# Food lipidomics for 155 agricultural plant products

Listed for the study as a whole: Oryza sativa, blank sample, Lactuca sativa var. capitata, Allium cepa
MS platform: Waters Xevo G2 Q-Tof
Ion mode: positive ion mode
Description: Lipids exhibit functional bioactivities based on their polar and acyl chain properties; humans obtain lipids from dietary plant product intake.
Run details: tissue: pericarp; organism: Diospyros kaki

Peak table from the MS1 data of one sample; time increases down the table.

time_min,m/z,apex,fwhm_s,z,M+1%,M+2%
6.89,777.611,4.3e2,4,-,-,-
6.89,155.115,3.8e2,2,-,-,-
6.89,438.480,3.5e2,2,-,-,-
6.90,906.269,7.3e2,2,-,-,-
6.90,397.369,6.1e2,2,-,-,-
6.90,171.147,5.6e2,3,-,-,-
6.90,279.161,5.2e2,1,-,-,-
6.90,425.378,4.4e2,4,-,-,-
6.90,907.243,1.0e3,3,-,-,-
6.90,681.617,5.8e2,2,-,-,-
6.90,909.268,4.9e2,2,-,-,-
6.91,820.623,7.2e2,4,-,-,-
6.91,803.620,4.0e2,2,-,-,-
6.91,749.623,3.3e2,2,-,-,-
6.91,169.139,4.6e2,2,-,-,-
6.92,821.618,7.5e2,2,-,-,-
6.92,427.382,4.3e2,2,-,-,-
6.92,397.386,4.1e2,2,-,-,-
6.92,207.158,3.4e2,7,-,-,-
6.93,714.674,7.0e2,4,-,-,-
6.93,750.594,5.7e2,2,-,-,-
6.93,125.106,4.4e2,4,-,-,-
6.93,824.640,4.2e2,2,-,-,-
6.93,301.213,3.7e2,4,-,-,-
6.93,567.411,3.6e2,3,-,-,-
6.93,796.615,6.2e2,5,-,-,-
6.93,727.652,5.9e2,2,-,-,-
6.94,700.661,5.2e2,2,-,-,-
6.94,715.663,4.0e2,2,-,-,-
6.94,535.418,3.6e2,3,-,-,-
6.94,190.957,7.6e2,11,-,-,-
6.94,727.667,7.4e2,3,-,-,-
6.94,691.597,4.9e2,4,-,-,-
6.94,151.123,4.0e2,7,-,-,-
6.94,820.633,3.9e2,1,-,-,-
6.94,111.094,6.9e2,2,-,-,-
6.95,780.649,4.3e2,1,-,-,-
6.95,714.505,4.2e2,3,-,-,-
6.95,730.692,4.7e2,2,-,-,-
6.95,824.653,4.3e2,2,-,-,-
6.96,882.652,4.3e2,1,-,-,-
6.96,823.636,3.3e2,3,-,-,-
6.96,795.614,1.0e3,2,-,-,-
6.96,535.437,4.6e2,3,-,-,-
6.96,427.373,4.5e2,1,-,-,-
6.96,580.463,4.3e2,4,-,-,-
6.96,733.578,3.3e2,2,-,-,-
6.97,665.622,6.1e2,2,1,52,-
6.97,188.958,7.9e2,6,-,-,-
6.97,794.632,4.3e2,1,-,-,-
6.98,795.629,6.4e2,3,-,-,-
6.98,666.619,3.9e2,3,-,-,-
6.98,338.342,6.1e2,3,-,-,-
6.98,779.625,5.9e2,4,-,-,-
6.98,742.669,5.0e2,1,-,-,-
6.98,665.604,4.7e2,4,-,-,-
6.98,455.349,3.2e2,3,-,-,-
6.98,734.653,3.2e2,2,-,-,-
6.99,536.438,3.2e2,4,-,-,-
6.99,848.291,8.3e2,4,-,-,-
6.99,881.681,5.8e2,2,1,87,47
7.00,846.288,7.5e2,4,-,-,-
7.00,847.296,6.9e2,4,-,-,-
7.00,822.651,3.5e2,5,-,-,-
7.01,410.379,3.2e2,2,-,-,-
7.01,691.640,3.5e2,2,-,-,-
7.01,665.614,3.4e2,2,-,-,-
7.01,750.653,3.3e2,3,-,-,-
7.02,849.287,3.2e2,3,-,-,-
7.02,190.955,7.3e2,5,-,-,-
7.02,188.955,4.4e2,2,-,-,-
7.03,147.933,9.5e2,4,-,-,-
7.03,169.132,9.2e2,10,-,-,-
7.03,761.606,5.8e2,2,-,-,-
7.03,279.163,3.8e2,4,-,-,-
7.03,780.628,6.0e2,2,-,-,-
7.04,777.613,6.6e2,3,-,-,-
7.04,778.635,1.0e3,2,-,-,-
7.04,171.150,4.7e2,3,-,-,-
7.04,750.602,3.2e2,3,-,-,-
7.04,1010.818,3.2e2,5,-,-,-
7.05,714.515,3.3e2,2,-,-,-
7.05,794.639,6.6e2,2,-,-,-
7.05,821.623,5.0e2,1,-,-,-
7.05,797.641,4.7e2,2,-,-,-
7.05,806.657,3.5e2,3,-,-,-
7.06,882.711,4.7e2,2,-,-,-
7.06,882.648,3.5e2,2,-,-,-
7.06,682.609,3.2e2,2,-,-,-
7.06,622.465,4.0e2,3,-,-,-
7.06,125.108,3.7e2,2,-,-,-
7.06,279.155,3.4e2,3,-,-,-
7.07,190.958,7.8e2,6,-,-,-
7.07,864.697,6.5e2,2,-,-,-
7.07,881.622,5.0e2,2,-,-,-
7.07,128.105,5.0e2,2,-,-,-
7.07,623.478,4.5e2,4,-,-,-
7.07,676.621,3.6e2,3,-,-,-
7.07,535.422,8.0e2,4,-,-,-
7.07,538.446,7.9e2,2,1,50,-
7.07,536.430,5.8e2,2,-,-,-
7.07,763.622,4.4e2,2,-,-,-
7.07,129.110,3.9e2,2,-,-,-
7.07,794.615,3.5e2,3,-,-,-
7.07,851.660,3.2e2,2,-,-,-
7.07,789.610,3.2e2,2,-,-,-
7.08,762.623,5.4e2,5,-,-,-
7.08,118.085,4.3e2,3,-,-,-
7.08,142.123,3.2e2,2,-,-,-
7.08,823.673,4.8e2,2,-,-,-
7.08,838.666,4.0e2,1,-,-,-
7.09,167.033,4.8e2,2,-,-,-
7.10,129.103,3.8e2,1,-,-,-
7.10,823.641,3.4e2,3,-,-,-
7.10,804.628,5.5e2,3,-,-,-
7.11,822.662,3.6e2,3,-,-,-
7.11,812.634,6.9e2,2,-,-,-
7.11,392.283,4.2e2,4,-,-,-
7.11,758.569,3.6e2,2,-,-,-
7.12,170.129,1.0e3,18,-,-,-
7.12,812.665,7.9e2,3,-,-,-
7.12,427.382,5.4e2,9,-,-,-
7.12,183.151,3.4e2,3,-,-,-
7.12,821.673,3.3e2,5,-,-,-
7.12,770.675,8.7e2,1,-,-,-
7.12,781.644,5.6e2,4,-,-,-
7.12,854.689,4.1e2,3,-,-,-
7.13,688.491,4.6e2,3,-,-,-
7.13,338.342,3.9e2,3,-,-,-
7.13,853.684,3.5e2,3,-,-,-
7.13,427.369,3.2e2,2,-,-,-
7.13,749.614,1.0e3,1,-,-,-
7.13,795.624,7.6e2,9,-,-,-
7.13,594.484,5.9e2,2,-,-,-
7.13,622.480,5.5e2,5,-,-,-
7.14,822.645,8.1e2,2,-,-,-
7.14,171.149,5.1e2,1,-,-,-
7.14,279.153,4.0e2,5,-,-,-
7.14,155.114,3.5e2,1,-,-,-
7.14,129.101,3.4e2,2,-,-,-
7.14,771.692,3.2e2,2,-,-,-
7.14,823.649,7.6e2,3,-,-,-
7.14,810.703,5.2e2,3,1,31,-
7.14,151.123,5.1e2,3,-,-,-
7.14,536.425,7.9e2,1,-,-,-
7.15,714.508,5.4e2,5,-,-,-
7.15,219.144,3.6e2,2,-,-,-
7.15,771.659,3.2e2,3,-,-,-
7.16,594.476,3.5e2,3,-,-,-
7.16,684.631,1.0e3,4,-,-,-
7.16,805.654,9.7e2,5,-,-,-
7.16,465.370,3.9e2,3,-,-,-
7.17,684.622,8.6e2,3,-,-,-
7.17,893.722,7.8e2,4,-,-,-
7.17,919.758,5.5e2,3,-,-,-
7.17,550.410,3.9e2,4,-,-,-
7.17,904.736,3.8e2,4,-,-,-
7.18,726.666,5.8e2,4,1,43,-
7.18,896.679,5.2e2,2,-,-,-
7.18,905.720,3.3e2,3,-,-,-
7.19,838.697,5.0e2,2,-,-,-
7.19,918.775,3.5e2,3,-,-,-
7.19,807.648,3.2e2,2,-,-,-
7.20,824.654,5.9e2,2,-,-,-
7.20,961.731,4.5e2,2,-,-,-
7.20,338.341,3.9e2,4,-,-,-
7.20,837.648,3.4e2,2,-,-,-
7.20,128.105,4.6e2,5,-,-,-
7.20,806.629,3.8e2,4,-,-,-
7.20,895.695,3.6e2,3,-,-,-
7.20,169.137,7.7e2,3,-,-,-
7.20,781.633,5.4e2,2,-,-,-
7.20,794.620,3.5e2,7,-,-,-
7.20,804.618,3.5e2,2,-,-,-
7.21,537.434,8.5e2,5,-,-,-
7.21,188.956,6.6e2,9,-,-,-
7.22,1037.836,3.8e2,1,-,-,-
7.22,823.659,8.0e2,4,-,-,-
7.22,551.429,3.6e2,3,-,-,-
7.23,171.145,5.0e2,3,-,-,-
7.23,983.825,4.2e2,2,-,-,-
7.23,973.607,4.1e2,4,-,-,-
7.23,884.744,8.2e2,2,-,-,-
7.23,139.122,4.9e2,3,-,-,-
7.23,1038.823,3.2e2,3,-,-,-
7.24,806.654,5.7e2,5,-,-,-
7.24,301.212,5.0e2,3,-,-,-
7.24,984.821,4.2e2,1,-,-,-
7.24,852.701,3.4e2,3,-,-,-
7.24,822.614,3.2e2,1,-,-,-
7.24,149.930,1.1e3,6,-,-,-
7.24,838.669,5.6e2,3,-,-,-
7.24,776.591,3.3e2,2,-,-,-
7.25,537.440,8.8e2,4,-,-,-
7.25,128.108,5.5e2,8,-,-,-
7.25,111.090,5.0e2,2,-,-,-
7.25,788.629,4.8e2,3,-,-,-
7.25,538.430,4.3e2,2,-,-,-
7.25,842.719,6.1e2,1,-,-,-
7.25,773.612,4.1e2,2,-,-,-
